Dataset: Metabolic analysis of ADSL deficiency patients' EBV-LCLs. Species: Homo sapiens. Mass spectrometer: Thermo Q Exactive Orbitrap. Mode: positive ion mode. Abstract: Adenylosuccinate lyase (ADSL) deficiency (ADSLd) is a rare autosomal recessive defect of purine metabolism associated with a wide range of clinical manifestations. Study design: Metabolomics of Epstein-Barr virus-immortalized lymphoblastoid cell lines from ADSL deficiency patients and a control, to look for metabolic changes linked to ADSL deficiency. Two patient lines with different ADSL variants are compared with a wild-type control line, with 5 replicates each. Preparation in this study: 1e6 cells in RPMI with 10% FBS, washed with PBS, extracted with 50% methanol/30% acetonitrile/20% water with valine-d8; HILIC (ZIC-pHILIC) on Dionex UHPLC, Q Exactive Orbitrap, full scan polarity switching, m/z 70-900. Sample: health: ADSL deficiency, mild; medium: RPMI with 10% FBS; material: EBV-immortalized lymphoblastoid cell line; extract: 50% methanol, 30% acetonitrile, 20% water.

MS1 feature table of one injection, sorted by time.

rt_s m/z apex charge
630 168.946 1.6e5 -
630 288.225 1.5e5 -
630 186.113 1.4e5 -
630 104.059 1.2e5 -
630 190.050 1.1e5 -
630 140.071 1.1e5 -
630 198.185 9.9e4 -
630 427.049 9.5e4 -
630 157.029 9.3e4 -
630 236.113 9.1e4 -
630 137.984 9.0e4 -
630 286.201 8.8e4 -
630 207.019 8.5e4 -
630 237.170 8.5e4 -
630 218.110 8.2e4 -
630 223.096 7.8e4 -
632 370.052 6.3e5 -
632 176.103 2.5e5 -
632 392.034 2.2e5 -
632 186.076 2.1e5 -
632 204.123 1.4e5 -
632 114.055 1.3e5 -
632 104.075 1.3e5 -
632 688.112 1.0e5 -
632 104.042 9.5e4 -
632 364.342 8.9e4 -
632 229.118 8.9e4 -
632 102.068 8.6e4 -
632 177.055 8.2e4 -
632 243.134 8.1e4 -
633 76.039 6.9e5 -
633 142.086 2.1e5 -
633 193.095 2.0e5 -
633 257.149 1.9e5 -
633 188.092 1.9e5 -
633 405.199 1.9e5 -
633 139.050 1.6e5 -
633 170.081 1.6e5 -
633 208.108 1.5e5 -
633 212.013 1.4e5 -
